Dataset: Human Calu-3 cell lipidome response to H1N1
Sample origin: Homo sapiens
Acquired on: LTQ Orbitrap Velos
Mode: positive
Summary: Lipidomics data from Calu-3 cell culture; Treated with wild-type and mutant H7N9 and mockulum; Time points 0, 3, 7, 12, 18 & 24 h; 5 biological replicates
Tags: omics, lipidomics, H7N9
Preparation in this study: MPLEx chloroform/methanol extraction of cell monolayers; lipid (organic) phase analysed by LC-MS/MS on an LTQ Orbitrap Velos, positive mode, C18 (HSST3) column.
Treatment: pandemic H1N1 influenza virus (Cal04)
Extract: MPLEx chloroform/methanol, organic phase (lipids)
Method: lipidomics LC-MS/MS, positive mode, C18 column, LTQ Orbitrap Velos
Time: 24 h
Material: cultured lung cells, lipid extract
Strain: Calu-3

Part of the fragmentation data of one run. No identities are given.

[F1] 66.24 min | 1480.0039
877.579 100
876.573 66
878.570 55
603.651 31
875.500 31
879.545 28
602.547 20
604.568 12
601.605 11
874.615 9
859.729 7
600.663 5
605.553 4
850.661 3
860.571 3
880.635 3
575.658 3
904.779 3
1447.838 3
905.660 2
1111.845 2
873.661 2
599.591 2

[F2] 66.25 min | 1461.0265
859.661 100
1442.985 75
603.915 73
853.598 71
867.604 70
1400.416 56
601.578 53
861.536 53
576.609 41
885.646 40
897.578 38
871.470 38
1164.567 37
862.575 37
860.683 32
841.901 30
873.798 29
874.485 28
1178.739 23
1372.544 23
886.740 20
720.544 20
1044.845 19
879.755 18
1151.156 17
884.006 16
1396.669 16
587.571 15

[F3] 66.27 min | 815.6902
184.014 100
798.632 40
345.289 22
692.808 17
800.787 17
525.544 12
757.541 11
784.352 9
799.573 9
531.293 8
609.475 7
610.349 7
620.774 6
511.518 5
461.355 5
559.511 5
693.941 5
768.940 4
464.266 4

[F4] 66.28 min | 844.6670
184.110 100
828.126 18
520.652 11
721.734 9
504.514 9
580.707 8
606.580 7
647.262 7
518.466 7
502.551 6
817.296 6
659.645 6
677.326 5
545.447 5
826.795 5
326.158 5
587.607 4
602.499 4
503.718 4
263.220 4
607.469 4
746.582 3
560.320 3
749.653 3
381.072 3
608.159 3
612.386 3
682.641 2

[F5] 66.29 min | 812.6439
474.386 100
794.748 42
476.521 34
390.352 23
392.351 20
753.663 18
184.012 16
339.386 13
207.966 11
421.358 10
420.326 10
631.776 10
364.382 9
632.749 9
725.624 9
337.369 8
499.541 7
261.228 7
714.497 7
449.387 6
627.748 6
466.435 5
247.185 4
802.944 4
574.474 4
583.664 4
605.467 4
518.600 4

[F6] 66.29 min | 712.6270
551.486 100
412.344 50
467.394 44
550.482 42
466.391 41
440.375 40
441.378 38
439.365 37
413.348 35
438.360 32
411.341 18
465.388 18
523.453 17
437.356 11
712.622 11
127.110 10
522.452 9
109.100 9
549.483 8
495.424 7
95.085 6
211.203 5
184.070 5
123.115 4
494.427 4
97.100 4
238.221 3
155.140 3

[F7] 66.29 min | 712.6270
551.525 100
412.373 45
550.530 41
439.376 34
440.399 32
413.357 32
467.431 32
441.404 32
466.420 30
695.678 27
438.385 25
411.372 17
523.486 14
549.529 11
437.402 8
465.412 8
522.505 7
495.483 6
494.529 5
694.700 5
469.446 3
468.502 2

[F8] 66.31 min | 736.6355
575.510 100
437.393 94
465.457 83
547.568 39
719.647 24
184.077 21
718.679 14
439.416 13
467.572 9
590.719 8
727.371 7
493.589 6
186.011 5
438.034 5
497.522 5
692.608 4
352.425 4
614.492 4
440.093 4
506.395 3
612.769 3
552.448 3
598.700 3
591.604 3
526.464 3
576.723 2
185.053 2
200.207 2

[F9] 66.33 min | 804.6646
184.015 100
185.007 30
186.064 10
663.740 5
621.880 3

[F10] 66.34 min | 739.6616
453.473 100
539.571 20
593.646 15
425.439 13
538.663 12
537.582 10
722.633 10
641.609 9
615.849 8
721.573 8
426.481 8
577.637 7
440.492 7
720.899 6
696.694 6
454.841 6
269.144 6
595.273 6
550.547 5
439.380 5
578.720 5
482.540 5
679.400 4
468.424 4
203.144 4
697.599 4
467.406 4
681.535 3

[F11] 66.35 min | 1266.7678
1210.832 100
1249.218 40
1155.037 22
1098.743 18
940.361 18
1209.632 14
1216.293 13
1248.242 12
1206.392 11
1015.536 11
1048.304 11
1154.047 10
455.204 10
856.384 10
630.899 8
1204.131 8
1006.067 8
1205.537 7
631.723 7
478.253 6
946.771 6
985.273 5
1137.533 5
506.566 5
935.069 5
670.410 4
599.300 4
1231.671 4

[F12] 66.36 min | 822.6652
184.036 100
763.690 66
642.816 14
499.554 11
804.800 10
292.288 8
806.163 6
724.546 6
660.805 4
698.789 4
566.425 4
614.652 4
405.433 3
358.302 3
390.342 3
539.189 3
700.008 2
677.098 2
644.676 2
462.386 2
779.720 2
311.366 2

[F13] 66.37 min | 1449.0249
847.442 100
874.576 42
849.514 42
848.456 37
875.556 36
850.817 35
873.598 32
876.627 31
602.607 30
845.337 23
601.626 20
600.526 18
1431.555 16
899.620 16
856.608 16
599.713 16
871.506 16
575.607 13
573.481 12
877.811 10
1430.092 10
890.597 9
746.466 8
1288.258 7
894.572 6
853.389 6
574.159 5
719.561 5

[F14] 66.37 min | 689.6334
689.634 100
95.084 99
109.100 70
97.100 53
121.100 46
135.115 43
123.115 35
265.249 34
111.115 31
149.130 21
137.131 16
247.239 16
93.069 14
184.071 14
107.084 14
151.146 11
163.146 8
165.161 7
125.131 7
153.125 7
111.079 4
96.088 4
351.357 3
266.252 3
177.161 3
167.141 3
127.110 3
179.177 3

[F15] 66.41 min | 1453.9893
878.620 100
850.599 91
849.540 75
879.625 61
604.658 59
877.669 58
851.544 50
576.638 39
603.713 28
575.647 22
876.797 16
860.584 14
605.611 13
875.527 11
577.623 8
853.692 7
852.547 7
859.613 6
832.568 5
848.575 5
1435.297 5
579.605 4
1436.238 4
602.889 4
589.648 3
847.594 3
864.908 3
606.698 3

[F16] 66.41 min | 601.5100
95.084 100
109.100 64
601.510 59
121.100 47
135.115 38
123.115 36
97.100 29
93.069 26
107.084 24
149.130 21
265.249 20
263.233 16
133.099 15
137.131 15
111.115 14
163.146 14
161.130 12
151.146 10
175.146 10
247.238 9
147.115 9
119.084 8
105.069 8
91.053 8
153.125 7
165.161 6
97.064 5
177.161 5

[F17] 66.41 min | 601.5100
319.249 100
265.305 79
263.234 68
321.324 30
527.568 25
163.107 19
245.264 14
545.602 13
266.163 11
175.102 10
161.148 10
235.209 9
165.150 7
137.094 7
339.316 7
133.085 7
135.084 6
237.250 6
249.219 6
301.230 6
177.161 6
147.096 5
143.133 5
247.306 5
277.171 4
528.816 4
323.379 4
173.073 4

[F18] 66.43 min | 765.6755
619.706 100
641.649 59
620.738 48
642.493 25
747.796 15
707.655 9
747.126 8
345.016 6
621.536 6
269.253 5
684.628 4
667.447 4
689.587 4
739.179 4
256.924 3
333.337 3
322.167 3
526.308 3
339.303 3
645.677 3
481.428 2
586.572 2
658.452 2
655.911 2
371.247 2

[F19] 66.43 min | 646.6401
264.265 100
278.281 28
282.275 19
252.265 12
296.291 5
266.281 3
382.400 2
628.632 2

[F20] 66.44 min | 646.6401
628.671 100
264.252 54
441.281 16
278.243 16
616.702 16
591.426 6
282.227 6
382.387 4
629.401 3

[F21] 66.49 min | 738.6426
577.596 100
439.363 75
721.684 65
438.406 61
466.411 61
467.500 59
576.630 55
440.445 47
465.475 37
538.620 37
441.465 34
720.594 29
437.340 17
537.505 16
464.486 16
679.592 15
548.491 13
549.525 13
575.543 12
492.522 10
678.677 9
640.508 9
491.496 8
618.690 8
695.608 8
708.765 8
494.504 7
520.813 7

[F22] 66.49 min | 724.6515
361.269 100
364.256 41
266.280 19
203.176 16
119.084 16
129.053 14
184.070 14
121.100 13
95.084 12
91.053 11
133.099 10
109.100 10
131.084 10
269.221 9
164.006 9
93.069 8
135.115 8
681.470 8
107.084 7
145.099 7
105.068 7
123.115 7
161.129 6
147.114 6
465.394 6
171.114 6
425.353 6
157.099 6

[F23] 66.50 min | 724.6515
364.330 100
706.697 81
681.547 51
361.376 32
707.731 18
493.517 11
600.633 10
453.444 9
386.328 8
668.620 7
667.463 7
465.435 7
311.347 6
701.860 6
696.607 6
653.654 5
351.258 4
626.703 4
608.219 4
583.628 4
579.566 4
709.358 4
266.263 4
484.533 4
591.263 4
467.437 4
564.617 4
471.273 3

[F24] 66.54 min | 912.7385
896.324 100
884.076 67
575.712 46
894.112 46
488.149 45
903.523 42
824.930 40
574.357 37
876.938 36
544.809 33
573.465 28
800.639 25
853.127 25
877.756 25
600.650 25
735.581 24
807.728 21
729.661 21
893.501 21
900.309 21
489.226 18
605.392 17
901.486 17
875.997 15
460.313 14
895.253 14
630.446 13
532.322 13

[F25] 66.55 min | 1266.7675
1250.200 100
940.711 77
1206.243 66
891.850 61
1208.626 59
1247.225 58
1245.320 51
930.208 50
1222.718 49
1050.788 41
984.128 40
1218.435 37
1238.328 34
1186.852 32
703.729 30
705.958 28
1212.671 26
617.279 20

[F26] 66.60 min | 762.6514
184.071 100
465.387 37
463.371 32
601.510 25
95.084 13
109.100 12
185.074 11
127.110 11
491.402 11
263.233 8
573.480 8
135.115 7
121.099 6
265.249 6
123.115 6
186.075 4
137.131 4
149.130 4
97.100 4
155.141 3
93.069 3
163.146 3
245.223 3
107.084 3
237.218 3
124.998 2
111.115 2
247.239 2

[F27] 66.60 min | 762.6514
762.643 100
184.101 72
745.779 17
601.702 14
465.336 13
745.084 11
573.608 11
452.422 11
552.924 9
743.664 7
184.913 7
186.204 6
719.511 5
506.189 5
463.653 4
491.734 4
371.261 4
751.495 3
704.169 3
603.652 3
720.521 3
509.412 3
502.416 3
466.039 3
455.460 3
646.776 2
478.361 2
669.692 2

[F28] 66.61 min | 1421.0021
1068.470 100
1244.226 50
1168.847 36
677.595 35
1403.681 31
1393.366 30
792.706 23
773.488 19

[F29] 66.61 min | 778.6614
184.021 100
184.984 31
654.668 19
760.666 8
743.834 8
185.937 7
593.706 6
392.380 5
720.798 3
765.500 3
387.272 3
389.102 2
390.298 2
761.613 2
719.622 2
718.650 2

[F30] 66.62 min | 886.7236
868.662 100
827.643 98
844.581 71
829.711 60
463.368 60
616.605 57
615.796 52
795.729 44
689.723 44
184.946 42
745.835 36
663.533 35
622.709 34
842.658 32
799.055 29
800.920 27
259.102 26
628.511 22
617.601 19
635.692 17
548.990 16
574.806 16
802.192 12

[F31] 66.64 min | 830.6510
184.071 100
185.074 17
689.633 12
186.075 5
124.998 3

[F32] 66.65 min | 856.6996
184.059 100
715.739 55
838.946 21
186.013 14
185.051 14
599.540 8
571.698 7
600.571 7
841.689 6
811.736 6
590.398 5
744.546 5
854.216 5
730.598 4
462.275 4
752.905 4
536.481 4
837.936 3
574.717 3
689.886 3
594.653 3
479.126 2
839.925 2
545.420 2
800.462 2

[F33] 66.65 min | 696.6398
311.290 100
678.666 52
312.321 18
294.311 16
313.269 12
423.378 12
696.638 12
660.652 8
133.084 6
109.101 5
300.286 4
384.379 4
282.272 3
494.778 3
494.563 3
496.228 3
443.156 3
129.988 3
430.950 3
97.100 3
230.973 3
120.888 3
142.902 3

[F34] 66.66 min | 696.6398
678.660 100
311.274 66
679.511 33
313.259 8
638.457 8
413.408 7
534.388 5
309.209 5
687.283 5
392.172 5
378.275 5
636.050 5
593.682 5
396.421 5
653.753 4
572.558 4
216.154 4
529.435 3
661.426 3
633.850 3
383.361 3
371.313 2
546.309 2
432.480 2
650.585 2

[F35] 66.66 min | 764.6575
184.071 100
603.517 86
465.380 83
466.391 78
464.375 72
467.393 69
602.514 36
95.084 28
127.110 28
463.371 26
109.100 26
185.074 19
121.099 15
493.409 14
264.236 13
128.113 12
186.075 12
135.115 12
123.115 12
492.405 12
263.233 11
575.485 11
266.252 10
110.103 9
265.250 9
149.130 9
96.088 7
601.511 7

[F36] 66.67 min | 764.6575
641.776 100
619.963 83
747.515 34
667.591 34
755.154 33
513.255 28
465.470 27
706.601 26
690.469 25
666.228 17
542.508 16
631.618 16
393.431 15
383.001 14
739.655 14
512.224 12
524.208 12
734.245 11
345.275 10
640.710 10
762.675 9
581.532 8
618.576 8
183.952 7
576.010 6
481.473 6
264.970 4

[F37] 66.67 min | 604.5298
95.084 100
109.100 63
121.100 62
135.115 57
97.100 50
93.069 28
107.084 26
149.130 25
123.115 24
111.115 22
265.249 16
96.088 16
604.530 15
136.118 13
122.103 13
110.103 11
247.239 10
163.146 10
98.103 9
266.252 9
137.131 8
150.134 7
151.146 7
165.162 6
153.125 6
111.079 6
108.088 5
248.242 5

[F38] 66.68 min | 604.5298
265.237 100
266.189 53
321.304 24
530.627 17
247.270 15
322.351 12
248.224 9
548.616 8
267.227 7
529.604 7
151.132 5
149.135 5
165.181 4
264.283 4
135.088 4
153.181 4
586.632 4
323.242 3
339.264 3
285.281 3
237.184 3
320.325 3
177.142 2
303.237 2
209.108 2
587.788 2
163.138 2
205.241 2

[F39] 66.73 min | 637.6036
97.100 100
313.269 85
95.084 64
111.115 62
109.100 60
239.233 44
581.236 37
123.115 31
137.131 21
257.243 19
125.130 17
268.295 16
269.299 15
525.174 12
395.347 10
619.653 10
151.146 10
110.103 9
221.223 8
369.388 7
184.071 7
112.119 6
368.382 6
165.162 5
463.671 5
408.720 5
98.103 5
96.087 5

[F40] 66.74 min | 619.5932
97.100 100
111.115 43
95.084 33
109.100 22
123.115 11
125.131 7
121.099 7
135.115 5
316.893 5
619.600 5
137.131 5
297.274 3
149.130 3
93.069 3
107.084 2
239.234 2
151.146 2

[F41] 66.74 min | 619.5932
363.375 100
345.378 53
281.234 12
297.296 7
247.251 6
601.727 6
275.345 5
225.220 5
261.327 4
149.128 4
233.228 4
379.378 4
151.071 4
177.230 4
137.086 4
219.261 4
135.069 3
289.326 3
179.151 3
205.169 3
307.302 3
165.117 3
221.210 3
155.192 3
191.241 3
239.233 3
249.276 2
265.255 2

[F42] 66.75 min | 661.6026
661.603 100
95.084 41
109.100 31
97.100 26
123.115 17
349.342 17
111.115 14
239.233 9
137.131 8
121.100 7
135.115 6
331.331 5
149.130 4
125.131 4
151.146 4
321.310 3
107.084 3
221.223 2
93.069 2
292.295 2
264.265 2
265.249 2
163.146 1
293.300 1
179.177 1
99.079 1
303.299 1
127.110 1

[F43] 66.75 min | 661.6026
349.318 100
405.391 35
587.604 25
321.312 21
643.707 20
331.317 19
265.236 19
239.176 16
377.424 13
323.326 7
387.462 5
293.251 5
642.759 5
605.658 5
433.447 5
267.122 4
569.845 4
305.356 3
303.365 3
297.312 3
275.318 3
149.107 3
313.259 2
292.329 2
179.137 2
211.257 2

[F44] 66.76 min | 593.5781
593.578 100
95.084 46
109.100 31
97.100 27
239.233 23
310.306 21
123.115 19
99.116 19
113.131 14
297.275 13
111.115 13
353.338 9
257.244 9
137.131 8
127.146 8
327.333 8
141.161 5
309.320 4
125.131 4
221.223 4
151.146 3
313.302 3
267.263 3
325.308 3
445.149 3
543.364 2
135.113 2
169.194 2

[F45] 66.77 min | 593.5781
281.263 100
225.287 56
319.364 54
337.396 49
297.328 38
309.268 35
169.194 28
183.135 27
263.309 24
127.114 19
197.236 18
353.410 17
211.208 16
151.153 15
575.128 13
141.171 12
576.044 9
113.098 8
280.077 8
265.314 5
282.070 5
550.833 5
318.388 5
453.421 5
295.368 4
382.296 4
231.182 4
338.407 4

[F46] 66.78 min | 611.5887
357.070 100
594.624 54
355.120 24
441.780 22
593.784 21
468.441 21
423.435 21
428.347 20
439.294 18
491.564 16
275.016 15
587.283 13
299.293 12
355.979 10
286.123 9
536.381 9
555.502 9
305.009 9
413.396 9
459.162 8
310.218 8
189.043 7
538.336 6
526.279 6
566.156 5
540.365 5

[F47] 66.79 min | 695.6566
311.346 100
679.527 75
678.603 57
677.686 41
615.057 22
639.557 18
675.717 17
636.692 16
551.555 15
219.255 14
485.518 12
659.645 12
645.628 10
340.343 10
646.414 10
547.623 10
598.667 8
652.859 8
492.372 8
458.536 8
595.610 7
508.384 7
545.529 7
411.436 7
317.349 7
339.391 6
635.530 6
469.770 6

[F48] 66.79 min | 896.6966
184.082 100
853.549 58
615.601 41
641.666 40
880.006 27
613.593 22
630.480 18
711.685 16
835.946 15
878.889 14
724.893 13
625.619 12
614.404 10
528.243 9
495.829 8
320.776 8
571.532 8
839.003 8
490.178 8
604.604 7
773.512 7
295.097 7
815.700 7
599.598 7
185.082 6
632.291 6
556.375 6
643.818 5

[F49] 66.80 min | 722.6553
184.071 100
185.074 25
186.075 10
124.998 6

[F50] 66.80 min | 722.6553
687.715 100
705.690 97
184.109 49
423.401 46
339.247 45
704.747 41
185.096 15
706.730 11
364.337 9
686.762 9
313.300 8
497.724 7
666.102 7
664.630 5
341.345 5
656.046 5
599.670 4
714.245 4
451.500 4
523.560 4
596.482 4
186.012 4
579.558 4
310.276 4
701.903 3
353.276 3
437.401 3
552.396 3

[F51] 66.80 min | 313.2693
313.269 100
95.084 12
257.244 12
109.100 8
239.233 5
123.115 4
97.100 4
137.130 2
103.074 2
111.115 1
221.222 1
117.090 1
151.146 1
125.131 1
165.162 1
